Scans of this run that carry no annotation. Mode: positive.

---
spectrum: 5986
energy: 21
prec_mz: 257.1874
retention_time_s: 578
mz: [142.848, 194.010, 195.013, 196.005, 223.180, 257.188]
y: [12, 15, 40, 18, 12, 999]

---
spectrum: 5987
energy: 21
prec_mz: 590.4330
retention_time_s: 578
mz: [78.993, 102.128, 185.924, 459.056, 573.282, 584.318, 590.430]
y: [158, 999, 205, 159, 166, 195, 340]

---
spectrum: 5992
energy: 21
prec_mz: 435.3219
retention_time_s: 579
mz: [90.966, 104.132, 162.823, 165.173, 282.792, 399.711, 415.933, 435.324]
y: [288, 300, 310, 354, 291, 360, 325, 999]

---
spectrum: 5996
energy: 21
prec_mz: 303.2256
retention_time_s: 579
mz: [71.120, 71.590, 76.266, 102.128, 114.326, 150.659, 229.504]
y: [112, 107, 96, 999, 89, 92, 102]

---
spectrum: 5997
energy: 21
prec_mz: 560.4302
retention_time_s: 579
mz: [149.817, 158.964, 163.085, 181.087, 325.134]
y: [308, 999, 386, 354, 376]

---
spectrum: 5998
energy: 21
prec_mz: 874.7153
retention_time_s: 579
mz: [132.995, 136.172, 177.074, 184.073, 185.077, 186.078, 191.898, 231.928, 338.271, 348.976, 689.643, 690.644, 874.726]
y: [41, 44, 41, 931, 151, 86, 47, 47, 42, 46, 585, 52, 999]

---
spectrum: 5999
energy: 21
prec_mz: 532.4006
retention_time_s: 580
mz: [88.071, 105.900, 141.898, 142.123, 189.057, 318.297, 401.438, 405.480]
y: [176, 194, 195, 999, 188, 184, 167, 183]

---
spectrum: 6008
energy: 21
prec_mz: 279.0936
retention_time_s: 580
mz: [57.070, 71.086, 149.023, 167.034, 279.093]
y: [59, 83, 999, 379, 191]

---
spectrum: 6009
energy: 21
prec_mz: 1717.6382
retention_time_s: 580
mz: [376.242, 699.393, 1393.113]
y: [816, 759, 999]

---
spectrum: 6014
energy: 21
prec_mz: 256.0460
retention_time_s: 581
mz: [125.107, 194.009, 256.046]
y: [73, 622, 999]

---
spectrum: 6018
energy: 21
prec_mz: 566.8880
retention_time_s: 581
mz: [99.912, 156.055, 158.964, 179.042, 281.294, 282.279, 282.298, 283.283, 299.306, 300.309, 309.328, 310.310, 310.331, 311.314, 327.337, 328.340, 369.872, 430.915, 446.231]
y: [233, 284, 456, 233, 404, 814, 437, 999, 768, 785, 361, 799, 584, 949, 550, 767, 223, 332, 290]

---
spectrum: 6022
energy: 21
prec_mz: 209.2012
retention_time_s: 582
mz: [149.023, 167.034, 209.201]
y: [51, 9, 999]

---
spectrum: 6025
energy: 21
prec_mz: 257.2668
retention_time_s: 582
mz: [65.040, 118.058, 152.815, 195.013, 196.005, 257.267]
y: [8, 8, 8, 29, 14, 999]

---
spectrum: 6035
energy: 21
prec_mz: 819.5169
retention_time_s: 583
mz: [184.073, 185.853, 210.005, 213.245, 224.186, 274.062, 318.116, 381.253, 460.093]
y: [999, 826, 942, 838, 944, 788, 707, 884, 911]

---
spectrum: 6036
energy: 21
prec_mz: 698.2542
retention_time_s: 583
mz: [74.097, 119.863, 134.889, 205.875, 221.085, 239.095, 295.104, 299.063, 339.903, 369.122, 603.603, 680.218, 698.256]
y: [202, 173, 207, 179, 368, 348, 390, 238, 190, 559, 241, 182, 999]

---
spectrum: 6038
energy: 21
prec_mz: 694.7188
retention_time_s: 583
mz: [102.128, 103.898, 310.312, 593.597, 694.720]
y: [999, 138, 145, 235, 228]

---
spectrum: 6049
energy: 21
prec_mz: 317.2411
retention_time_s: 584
mz: [61.901, 65.048, 74.881, 102.128, 113.141, 122.108, 265.943]
y: [104, 102, 91, 999, 111, 104, 107]

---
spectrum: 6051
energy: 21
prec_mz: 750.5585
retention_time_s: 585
mz: [88.112, 750.558]
y: [999, 569]

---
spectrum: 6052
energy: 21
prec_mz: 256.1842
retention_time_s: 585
mz: [88.076, 194.009, 256.184]
y: [10, 57, 999]

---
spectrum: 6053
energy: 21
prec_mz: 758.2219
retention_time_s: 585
mz: [120.843, 123.132, 149.045, 184.073, 221.085, 239.095, 276.032, 281.052, 299.062, 341.018, 355.070, 359.029, 396.426, 415.037, 418.969, 421.723, 429.089, 435.929, 503.108, 519.580, 676.344, 758.222]
y: [27, 27, 81, 370, 56, 42, 39, 133, 287, 67, 138, 144, 25, 135, 29, 27, 135, 25, 116, 31, 28, 999]

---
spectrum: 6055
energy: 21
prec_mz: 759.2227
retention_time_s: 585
mz: [99.031, 102.128, 149.045, 184.073, 207.803, 221.085, 239.094, 280.210, 281.051, 299.062, 300.063, 356.070, 359.030, 360.028, 415.037, 416.034, 429.089, 430.089, 503.108, 504.109, 695.677, 759.222]
y: [31, 71, 53, 663, 31, 41, 34, 33, 119, 194, 51, 37, 66, 48, 83, 54, 68, 56, 43, 81, 37, 999]

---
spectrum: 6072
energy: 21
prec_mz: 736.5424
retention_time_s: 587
mz: [94.037, 114.119, 184.073, 269.133, 338.773, 399.235, 423.162, 425.054, 486.143, 495.265, 496.338, 551.327, 555.991, 607.392, 620.396, 663.453, 736.542]
y: [23, 21, 21, 23, 28, 23, 21, 23, 25, 42, 25, 106, 23, 143, 25, 165, 999]

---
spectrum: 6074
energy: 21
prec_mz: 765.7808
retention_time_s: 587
mz: [102.128, 103.131]
y: [999, 139]

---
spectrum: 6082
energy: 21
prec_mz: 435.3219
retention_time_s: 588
mz: [137.846, 215.042, 231.766, 435.324]
y: [360, 391, 375, 999]

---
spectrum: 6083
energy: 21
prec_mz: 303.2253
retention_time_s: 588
mz: [88.112, 102.128, 167.215, 268.148]
y: [99, 999, 84, 84]

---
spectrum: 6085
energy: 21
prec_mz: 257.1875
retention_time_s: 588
mz: [67.943, 67.972, 195.012, 196.005, 257.188]
y: [11, 12, 34, 23, 999]

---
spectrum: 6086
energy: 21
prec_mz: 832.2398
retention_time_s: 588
mz: [149.045, 170.154, 170.191, 184.073, 185.077, 209.875, 221.085, 239.095, 281.051, 285.010, 299.062, 355.070, 359.028, 415.036, 696.846, 832.238]
y: [81, 63, 71, 999, 110, 65, 119, 123, 135, 83, 115, 555, 71, 92, 84, 887]

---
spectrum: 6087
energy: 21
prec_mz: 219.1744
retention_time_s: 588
mz: [48.917, 87.941, 119.893, 143.056, 203.085, 219.174]
y: [17, 20, 21, 18, 112, 999]

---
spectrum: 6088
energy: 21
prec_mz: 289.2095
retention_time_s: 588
mz: [83.895, 88.112, 90.977, 135.903, 277.304]
y: [167, 999, 174, 157, 163]

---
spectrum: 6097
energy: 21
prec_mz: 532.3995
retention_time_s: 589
mz: [101.887, 128.042, 142.123, 159.163, 200.140]
y: [267, 333, 999, 325, 305]

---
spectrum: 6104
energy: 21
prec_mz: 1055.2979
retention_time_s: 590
mz: [149.045, 167.056, 221.084, 222.085, 223.081, 225.043, 239.095, 240.097, 281.051, 282.051, 283.049, 285.009, 299.062, 300.063, 301.059, 355.070, 356.071, 357.068, 358.069, 359.029, 360.029, 361.027, 415.036, 416.037, 417.033, 429.088, 431.086, 1041.266]
y: [433, 211, 593, 230, 266, 346, 439, 190, 400, 172, 270, 190, 660, 414, 437, 879, 646, 999, 241, 258, 206, 324, 175, 196, 238, 176, 290, 176]

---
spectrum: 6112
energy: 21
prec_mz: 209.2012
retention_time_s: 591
mz: [127.123, 149.023, 167.034, 209.201]
y: [5, 43, 7, 999]

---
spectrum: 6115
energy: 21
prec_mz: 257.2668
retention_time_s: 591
mz: [71.994, 83.934, 130.835, 195.012, 211.258, 244.032, 246.937, 257.267]
y: [8, 8, 9, 29, 8, 7, 10, 999]

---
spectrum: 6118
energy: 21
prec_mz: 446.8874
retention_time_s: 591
mz: [57.921, 136.005, 141.108, 149.024, 174.938, 303.168, 360.441, 394.999, 424.339]
y: [409, 398, 380, 795, 999, 465, 467, 419, 417]

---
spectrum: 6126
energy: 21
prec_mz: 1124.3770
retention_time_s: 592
mz: [128.159, 145.042, 196.109, 203.048, 429.989, 763.485, 980.676, 1011.803, 1058.466]
y: [586, 568, 643, 575, 738, 626, 999, 668, 627]

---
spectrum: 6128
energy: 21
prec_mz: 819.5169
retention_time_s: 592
mz: [85.880, 150.190, 156.175, 168.049, 184.074, 210.108, 219.761, 399.450, 447.429, 472.654, 569.421, 639.986, 804.939]
y: [947, 827, 877, 783, 999, 827, 758, 946, 924, 855, 819, 879, 855]

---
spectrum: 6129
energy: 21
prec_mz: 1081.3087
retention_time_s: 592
mz: [134.446, 161.327, 334.601, 1081.310]
y: [184, 198, 187, 999]

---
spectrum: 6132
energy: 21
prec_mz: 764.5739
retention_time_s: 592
mz: [102.128, 764.574]
y: [999, 358]

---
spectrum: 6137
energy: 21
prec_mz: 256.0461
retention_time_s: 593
mz: [194.009, 256.046]
y: [655, 999]

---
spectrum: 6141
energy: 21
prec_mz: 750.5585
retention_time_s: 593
mz: [88.112, 750.558]
y: [999, 597]

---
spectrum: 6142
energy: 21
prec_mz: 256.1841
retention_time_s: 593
mz: [125.107, 194.009, 256.184]
y: [10, 55, 999]

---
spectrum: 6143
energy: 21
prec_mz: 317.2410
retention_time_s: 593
mz: [94.130, 102.128, 119.899, 128.026, 256.860]
y: [118, 999, 122, 112, 111]

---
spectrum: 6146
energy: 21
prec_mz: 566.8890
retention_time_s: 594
mz: [81.089, 84.961, 158.964, 203.042, 281.295, 282.278, 283.283, 299.304, 300.309, 309.327, 310.310, 310.331, 311.313, 327.337, 328.342, 511.502, 548.560]
y: [287, 331, 999, 343, 570, 925, 727, 646, 745, 322, 895, 701, 990, 806, 450, 309, 330]

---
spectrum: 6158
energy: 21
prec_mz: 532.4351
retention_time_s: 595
mz: [60.679, 60.741, 72.370, 72.616, 81.559, 103.025, 111.752, 142.123, 148.483, 155.328, 251.949]
y: [211, 220, 276, 235, 226, 215, 245, 999, 211, 254, 226]

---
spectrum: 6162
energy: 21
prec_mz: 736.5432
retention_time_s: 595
mz: [216.811, 495.265, 551.328, 607.391, 663.451, 669.289, 726.111, 736.542]
y: [21, 53, 80, 111, 122, 25, 25, 999]

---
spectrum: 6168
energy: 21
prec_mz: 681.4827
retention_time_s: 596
mz: [88.112, 198.071, 236.148, 284.296, 362.842, 386.230, 662.680, 663.683, 664.454]
y: [632, 111, 127, 184, 135, 121, 999, 795, 237]

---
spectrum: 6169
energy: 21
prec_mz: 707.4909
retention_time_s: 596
mz: [100.956, 123.059, 184.073, 210.800, 265.196, 445.847, 566.462, 707.482]
y: [163, 178, 375, 179, 204, 188, 185, 999]

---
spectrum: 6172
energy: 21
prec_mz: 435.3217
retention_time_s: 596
mz: [53.080, 170.178, 309.955, 371.212, 435.324]
y: [177, 195, 188, 194, 999]

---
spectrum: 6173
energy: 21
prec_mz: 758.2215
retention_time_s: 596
mz: [87.874, 149.045, 184.073, 221.085, 222.962, 225.044, 239.095, 261.895, 281.051, 299.062, 328.679, 331.109, 341.018, 344.976, 355.070, 356.318, 359.028, 415.038, 429.088, 503.106, 532.607, 758.221]
y: [28, 98, 340, 73, 27, 35, 61, 25, 150, 340, 26, 28, 82, 32, 120, 27, 148, 126, 183, 163, 25, 999]

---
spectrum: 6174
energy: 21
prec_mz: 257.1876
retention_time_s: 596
mz: [122.138, 142.945, 168.147, 172.150, 195.012, 210.792, 257.188]
y: [12, 12, 12, 12, 35, 12, 999]

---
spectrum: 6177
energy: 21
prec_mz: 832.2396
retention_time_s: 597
mz: [104.972, 110.888, 158.965, 170.191, 177.977, 184.073, 221.085, 281.051, 299.062, 303.110, 326.189, 353.151, 355.069, 357.384, 359.027, 832.240]
y: [57, 60, 70, 75, 61, 664, 162, 154, 177, 67, 59, 62, 491, 62, 92, 999]

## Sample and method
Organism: Homo sapiens; human cytomegalovirus
Mass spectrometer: Thermo Orbitrap Exploris 240
Study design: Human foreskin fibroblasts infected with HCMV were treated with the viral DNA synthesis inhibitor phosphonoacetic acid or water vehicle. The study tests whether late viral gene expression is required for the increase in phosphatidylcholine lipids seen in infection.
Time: 72 hours post infection
Strain: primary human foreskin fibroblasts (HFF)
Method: positive mode, reversed phase C18
Material: cultured primary fibroblast cells
Treatment: HCMV infection with vehicle (water)
Study: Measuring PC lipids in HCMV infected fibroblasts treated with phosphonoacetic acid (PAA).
